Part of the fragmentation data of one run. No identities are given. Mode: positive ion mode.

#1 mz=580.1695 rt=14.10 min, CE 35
370.124 : 654
367.260 : 50
211.053 : 999
193.113 : 51
181.193 : 143
167.195 : 106

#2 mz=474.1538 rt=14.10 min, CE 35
344.948 : 61
308.128 : 999
179.134 : 162

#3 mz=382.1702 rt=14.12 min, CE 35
313.930 : 261
220.134 : 999

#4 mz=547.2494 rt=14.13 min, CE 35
381.911 : 999
220.104 : 658

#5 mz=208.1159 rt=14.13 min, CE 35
191.100 : 999
190.226 : 351
180.054 : 58
167.035 : 310
166.168 : 51
162.155 : 258
152.097 : 199
151.080 : 118
149.171 : 157
145.935 : 116
138.156 : 117
134.071 : 85
133.159 : 62

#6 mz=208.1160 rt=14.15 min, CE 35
198.962 : 67
191.042 : 999
190.106 : 210
184.873 : 78
180.039 : 113
167.060 : 292
151.995 : 227
151.031 : 183
149.149 : 110
146.181 : 81
89.059 : 44

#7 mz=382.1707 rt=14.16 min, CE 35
313.993 : 214
220.125 : 999

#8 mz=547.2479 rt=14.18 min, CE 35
381.895 : 999
220.162 : 580

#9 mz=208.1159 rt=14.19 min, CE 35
191.046 : 999
190.053 : 276
180.097 : 68
167.213 : 92
162.153 : 325
160.155 : 145
151.140 : 126
149.178 : 59
138.080 : 231
104.969 : 40
104.131 : 309

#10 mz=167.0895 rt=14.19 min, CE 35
150.099 : 54
121.124 : 999
120.270 : 171

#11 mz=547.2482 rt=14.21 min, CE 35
381.945 : 999
381.277 : 71
220.142 : 654

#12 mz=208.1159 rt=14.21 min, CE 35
191.076 : 999
190.019 : 386
179.924 : 134
167.065 : 213
166.116 : 274
162.089 : 345
160.130 : 113
152.137 : 361
151.092 : 177
150.097 : 105
148.077 : 129
146.189 : 105
138.005 : 149
104.064 : 559

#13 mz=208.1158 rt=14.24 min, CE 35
191.149 : 999
190.126 : 554
180.137 : 195
167.113 : 119
166.155 : 408
162.187 : 297
160.192 : 73
152.046 : 147
150.114 : 298
148.095 : 170
145.143 : 141
138.145 : 175
104.129 : 386
89.073 : 77

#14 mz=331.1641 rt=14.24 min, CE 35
314.151 : 55
313.144 : 145
287.183 : 60
253.020 : 48
242.167 : 46
166.151 : 999
120.096 : 65

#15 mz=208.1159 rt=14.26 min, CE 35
191.055 : 999
190.102 : 674
180.084 : 215
167.100 : 166
162.195 : 284
152.134 : 281
151.075 : 188
149.070 : 145
145.933 : 119
145.026 : 113
134.142 : 148
133.161 : 165
129.158 : 86
104.128 : 197

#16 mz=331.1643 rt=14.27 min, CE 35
315.279 : 211
314.105 : 119
313.147 : 351
309.057 : 49
299.232 : 54
289.275 : 82
286.955 : 101
271.204 : 78
260.229 : 58
255.148 : 51
253.057 : 94
175.217 : 109
169.073 : 58
166.153 : 999

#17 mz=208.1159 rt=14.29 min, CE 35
191.097 : 607
190.060 : 886
180.200 : 360
166.928 : 471
166.040 : 999
163.192 : 130
162.046 : 307
152.134 : 453
151.121 : 337
150.127 : 478
148.146 : 260
145.166 : 140
138.106 : 629
89.024 : 160

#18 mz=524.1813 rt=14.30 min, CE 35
506.148 : 105
359.098 : 999
261.148 : 90

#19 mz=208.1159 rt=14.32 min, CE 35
200.112 : 58
191.050 : 352
190.122 : 999
180.057 : 317
173.164 : 81
167.101 : 694
166.108 : 643
163.005 : 78
161.954 : 288
152.171 : 220
148.131 : 237
138.124 : 461
134.134 : 154
89.125 : 117

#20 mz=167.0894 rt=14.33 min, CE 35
150.138 : 55
121.144 : 999
120.250 : 174

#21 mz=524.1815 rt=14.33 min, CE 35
506.034 : 116
439.203 : 99
395.246 : 108
362.074 : 106
359.021 : 999

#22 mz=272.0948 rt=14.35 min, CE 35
151.141 : 999
107.135 : 54

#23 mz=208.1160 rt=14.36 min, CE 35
199.066 : 98
191.035 : 405
190.095 : 827
184.785 : 321
180.092 : 239
167.010 : 999
166.093 : 168
162.169 : 324
152.182 : 402
150.189 : 196
149.176 : 255
148.172 : 271
138.151 : 614
89.012 : 108

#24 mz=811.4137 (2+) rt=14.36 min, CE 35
1222.503 : 69
1165.476 : 195
1164.428 : 97
1066.467 : 87
1065.412 : 45
793.635 : 126
788.503 : 197
737.422 : 431
736.731 : 999
728.022 : 68
723.038 : 180
681.021 : 126
680.294 : 547
666.272 : 119

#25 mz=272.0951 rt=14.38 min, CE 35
151.079 : 999

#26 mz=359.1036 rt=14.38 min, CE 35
341.121 : 67
261.131 : 999

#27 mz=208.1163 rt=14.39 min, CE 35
191.220 : 937
190.123 : 671
184.844 : 145
180.187 : 567
167.119 : 999
166.202 : 366
162.161 : 342
152.184 : 593
149.962 : 150
149.125 : 454
144.993 : 156
138.149 : 607
136.036 : 147
122.020 : 126

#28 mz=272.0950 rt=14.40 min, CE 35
151.064 : 999
107.085 : 59

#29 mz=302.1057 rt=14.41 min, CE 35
293.036 : 143
284.222 : 408
277.762 : 45
266.334 : 104
230.114 : 48
229.176 : 54
181.175 : 999

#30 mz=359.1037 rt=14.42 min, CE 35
341.196 : 73
261.158 : 999

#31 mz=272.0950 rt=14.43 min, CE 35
151.061 : 999

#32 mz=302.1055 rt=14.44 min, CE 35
293.056 : 61
285.040 : 48
284.123 : 255
274.104 : 43
256.062 : 50
240.011 : 71
181.193 : 999

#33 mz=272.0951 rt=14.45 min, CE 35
151.063 : 999
107.100 : 58

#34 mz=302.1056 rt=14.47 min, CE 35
289.073 : 119
285.107 : 161
284.183 : 522
279.194 : 122
273.341 : 70
270.109 : 83
258.227 : 98
257.243 : 69
256.126 : 274
252.148 : 67
226.139 : 63
186.931 : 78
181.132 : 999
116.044 : 68

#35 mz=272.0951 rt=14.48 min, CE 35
151.143 : 999
107.075 : 42

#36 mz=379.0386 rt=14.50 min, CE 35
311.012 : 999
310.014 : 299

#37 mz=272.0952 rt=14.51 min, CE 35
151.073 : 999

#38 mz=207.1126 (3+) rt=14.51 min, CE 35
189.158 : 191
162.868 : 43
151.084 : 999
145.164 : 347
133.175 : 539
89.156 : 244

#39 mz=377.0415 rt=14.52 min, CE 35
309.013 : 999
308.136 : 369

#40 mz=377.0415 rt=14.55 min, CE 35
308.993 : 999
307.993 : 288

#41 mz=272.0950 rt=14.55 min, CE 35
254.252 : 53
227.061 : 84
151.149 : 999
116.153 : 71
107.132 : 90

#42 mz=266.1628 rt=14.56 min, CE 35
223.185 : 81
222.157 : 999
123.108 : 48

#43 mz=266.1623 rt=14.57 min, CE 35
257.762 : 210
223.250 : 102
222.140 : 999

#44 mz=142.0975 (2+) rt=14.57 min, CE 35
130.501 : 265
125.087 : 53
124.119 : 402
121.621 : 999
114.065 : 189
100.141 : 62
98.039 : 838
96.230 : 62
86.404 : 49

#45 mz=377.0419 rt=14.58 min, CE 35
308.952 : 999
308.073 : 350

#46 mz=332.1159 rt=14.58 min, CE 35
315.179 : 268
314.132 : 999
295.981 : 108
286.064 : 77
272.249 : 68
254.150 : 101
243.232 : 529
242.135 : 113
241.277 : 108
226.239 : 75
225.154 : 62
213.143 : 578
211.091 : 254
181.135 : 81

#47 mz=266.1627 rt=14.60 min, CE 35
257.757 : 196
223.157 : 98
222.193 : 999
123.108 : 60

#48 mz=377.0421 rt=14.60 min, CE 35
308.999 : 999
308.003 : 299

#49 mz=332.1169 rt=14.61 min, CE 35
322.931 : 178
315.172 : 497
314.092 : 999
304.876 : 129
296.303 : 91
273.841 : 101
257.032 : 126
254.069 : 96
243.078 : 259
242.080 : 251
213.165 : 271
210.964 : 248
203.200 : 80
185.204 : 98

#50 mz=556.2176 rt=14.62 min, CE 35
538.122 : 44
427.047 : 329
394.157 : 999
265.138 : 496
248.028 : 152
162.131 : 43

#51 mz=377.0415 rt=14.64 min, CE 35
309.038 : 999
308.133 : 413

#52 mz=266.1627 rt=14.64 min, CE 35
257.764 : 282
249.121 : 53
248.143 : 54
223.226 : 103
222.139 : 999
184.236 : 75

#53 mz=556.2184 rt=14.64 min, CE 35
538.140 : 61
427.074 : 312
394.156 : 999
265.078 : 563
248.174 : 136
162.073 : 40

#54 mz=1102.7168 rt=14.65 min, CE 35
1084.438 : 425
1044.543 : 219
1043.920 : 117
989.477 : 100
971.524 : 79
893.252 : 138
892.324 : 121
666.376 : 999
665.369 : 915
648.242 : 376
647.268 : 281
486.283 : 172
485.235 : 121
339.232 : 70

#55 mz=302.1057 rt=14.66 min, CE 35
292.910 : 250
285.166 : 100
284.242 : 191
266.019 : 45
257.293 : 41
256.092 : 80
187.100 : 48
181.089 : 999

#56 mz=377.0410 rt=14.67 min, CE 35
308.958 : 999
307.977 : 328

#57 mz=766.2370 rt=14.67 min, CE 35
748.145 : 52
691.207 : 44
636.993 : 269
556.055 : 484
538.153 : 147
518.121 : 358
427.135 : 229
308.143 : 999
233.073 : 63

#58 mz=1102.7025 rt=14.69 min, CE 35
1084.553 : 531
1044.551 : 247
971.457 : 79
893.464 : 60
892.377 : 96
666.325 : 999
665.266 : 579
648.337 : 182
647.448 : 251
608.338 : 71
505.326 : 67
486.298 : 154
485.230 : 94
339.335 : 68

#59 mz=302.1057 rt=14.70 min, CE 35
285.304 : 154
284.105 : 240
187.182 : 80
181.161 : 999
156.140 : 72

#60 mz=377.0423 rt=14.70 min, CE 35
309.005 : 999
307.996 : 271

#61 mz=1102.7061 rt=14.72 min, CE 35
1084.492 : 658
1044.382 : 237
893.449 : 83
892.566 : 173
891.884 : 81
666.333 : 999
665.284 : 727
648.382 : 233
647.203 : 210
608.271 : 126
607.414 : 76
486.297 : 147
485.284 : 143
339.413 : 80

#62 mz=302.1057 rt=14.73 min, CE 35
292.779 : 74
285.253 : 123
284.095 : 183
256.132 : 58
181.139 : 999

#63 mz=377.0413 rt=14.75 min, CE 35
309.005 : 999
307.996 : 283

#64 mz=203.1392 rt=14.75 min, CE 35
186.115 : 999
185.110 : 45
157.148 : 81

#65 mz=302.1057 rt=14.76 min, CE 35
293.859 : 56
285.284 : 97
284.170 : 124
256.143 : 55
181.175 : 999
156.120 : 44

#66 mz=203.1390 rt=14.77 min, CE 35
186.110 : 999
185.238 : 50
157.187 : 80

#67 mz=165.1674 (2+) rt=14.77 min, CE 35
184.143 : 40
156.717 : 999

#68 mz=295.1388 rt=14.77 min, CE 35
278.102 : 136
277.108 : 441
258.975 : 169
251.191 : 51
250.177 : 416
249.092 : 999
231.201 : 50
221.208 : 43
183.124 : 55
182.212 : 49
173.041 : 63
163.195 : 72
147.173 : 111
129.022 : 108

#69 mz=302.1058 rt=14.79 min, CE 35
286.835 : 150
285.280 : 929
284.231 : 744
271.880 : 157
258.224 : 137
256.856 : 177
255.929 : 211
244.204 : 89
240.074 : 101
231.027 : 190
212.197 : 109
181.016 : 709
123.131 : 999
102.089 : 970

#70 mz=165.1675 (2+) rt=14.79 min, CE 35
156.652 : 999

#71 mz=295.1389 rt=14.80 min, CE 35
278.182 : 80
277.163 : 626
251.080 : 52
250.062 : 507
249.166 : 999
245.026 : 66
235.083 : 173
204.923 : 42
193.102 : 55
173.165 : 41
148.080 : 89
120.120 : 43
115.103 : 107

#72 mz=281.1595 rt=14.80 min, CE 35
272.049 : 275
265.078 : 84
264.221 : 999
263.113 : 744
253.130 : 102
245.192 : 149
240.037 : 86
239.189 : 80
236.244 : 86
235.241 : 380
223.124 : 137
182.105 : 455
119.144 : 116
108.951 : 84

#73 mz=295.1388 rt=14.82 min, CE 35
285.683 : 247
282.937 : 138
280.942 : 79
278.263 : 242
277.217 : 999
267.157 : 202
259.068 : 276
250.205 : 526
249.131 : 675
248.300 : 95
214.239 : 105
204.026 : 82
197.999 : 75
179.079 : 79

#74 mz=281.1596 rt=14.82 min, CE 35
272.031 : 190
265.156 : 271
264.150 : 999
263.080 : 711
236.202 : 121
235.159 : 543
223.045 : 134
222.247 : 85
210.210 : 140
200.200 : 157
182.017 : 498
179.047 : 106
126.999 : 100
119.068 : 409

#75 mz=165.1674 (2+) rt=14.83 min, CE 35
156.655 : 999

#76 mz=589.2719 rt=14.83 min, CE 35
580.287 : 218
571.274 : 512
570.557 : 581
553.204 : 217
552.341 : 130
505.891 : 114
456.908 : 124
427.243 : 999
426.055 : 428
413.137 : 112
409.270 : 431
408.321 : 242
391.162 : 175
248.880 : 185

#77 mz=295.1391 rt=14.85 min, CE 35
287.722 : 221
280.147 : 194
278.208 : 268
277.149 : 952
267.192 : 119
263.279 : 161
259.281 : 323
254.160 : 88
251.151 : 98
250.197 : 999
249.168 : 926
244.750 : 112
220.244 : 242
205.980 : 180

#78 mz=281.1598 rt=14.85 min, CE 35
272.829 : 201
272.037 : 506
265.139 : 176
264.200 : 679
263.081 : 999
245.209 : 425
241.154 : 180
235.145 : 344
209.155 : 147
200.235 : 118
182.019 : 312
167.103 : 83
136.135 : 452
118.969 : 336

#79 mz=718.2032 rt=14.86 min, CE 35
596.968 : 108
555.907 : 554
434.890 : 645
417.151 : 73
284.083 : 50
273.121 : 999

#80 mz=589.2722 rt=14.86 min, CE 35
571.052 : 999
522.967 : 171
491.127 : 157
456.674 : 157
427.108 : 785
426.114 : 328
409.049 : 290
408.109 : 251
390.909 : 211
372.284 : 153
268.247 : 184
266.988 : 178
251.118 : 146
225.056 : 129

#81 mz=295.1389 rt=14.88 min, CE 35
285.954 : 270
278.171 : 293
277.127 : 818
267.156 : 89
265.083 : 175
250.863 : 279
249.979 : 905
248.994 : 999
224.173 : 126
219.797 : 153
199.125 : 109
163.160 : 104
161.012 : 79
127.009 : 77

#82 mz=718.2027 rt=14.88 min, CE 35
597.041 : 101
555.890 : 533
434.899 : 676
417.169 : 90
284.156 : 60
273.100 : 999

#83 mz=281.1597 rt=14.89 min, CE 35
272.174 : 889
264.923 : 335
264.184 : 878
263.162 : 999
250.150 : 195
246.053 : 210
245.166 : 652
240.075 : 551
235.078 : 557
212.144 : 208
136.150 : 330
127.156 : 167
119.160 : 343
86.093 : 233

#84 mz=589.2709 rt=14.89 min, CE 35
579.697 : 120
571.223 : 999
509.765 : 102
508.417 : 134
496.781 : 104
427.203 : 518
426.178 : 108
409.153 : 295
408.163 : 138
372.199 : 107
305.090 : 118
268.137 : 217
249.207 : 126
243.914 : 96

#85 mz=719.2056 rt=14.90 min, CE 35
597.985 : 132
597.089 : 49
557.046 : 681
555.849 : 192
435.982 : 852
434.954 : 450
418.087 : 75
417.051 : 62
315.231 : 47
284.156 : 56
274.115 : 856
273.135 : 999

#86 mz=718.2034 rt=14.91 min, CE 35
596.959 : 73
555.859 : 480
434.999 : 639
434.389 : 51
417.035 : 59
284.176 : 67
273.063 : 999

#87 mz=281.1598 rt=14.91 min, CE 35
272.124 : 999
265.156 : 244
264.198 : 652
263.251 : 432
245.048 : 320
241.955 : 123
240.070 : 129
239.165 : 139
234.876 : 170
222.944 : 255
221.182 : 141
191.056 : 107
167.216 : 115
166.183 : 167

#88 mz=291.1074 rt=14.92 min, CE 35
273.319 : 91
272.223 : 207
254.207 : 62
228.184 : 61
129.068 : 999

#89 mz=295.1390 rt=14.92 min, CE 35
286.738 : 68
285.922 : 846
279.099 : 53
278.248 : 57
277.311 : 493
262.733 : 54
252.122 : 69
251.171 : 133
250.134 : 519
249.099 : 999
217.130 : 62
183.183 : 60
182.135 : 64
162.822 : 53

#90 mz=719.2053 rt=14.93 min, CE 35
597.829 : 215
556.952 : 873
556.092 : 305
435.943 : 821
434.877 : 421
418.235 : 110
284.152 : 58
274.141 : 887
273.114 : 999

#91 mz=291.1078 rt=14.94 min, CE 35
272.294 : 59
129.095 : 999

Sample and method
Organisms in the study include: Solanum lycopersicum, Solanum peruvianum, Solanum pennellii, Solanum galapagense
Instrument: LTQ-FT (Thermo Fisher Scientific)
Sample: organism: Solanum pimpinellifolium; cultivar: LA1589; tissue: fruit
Study: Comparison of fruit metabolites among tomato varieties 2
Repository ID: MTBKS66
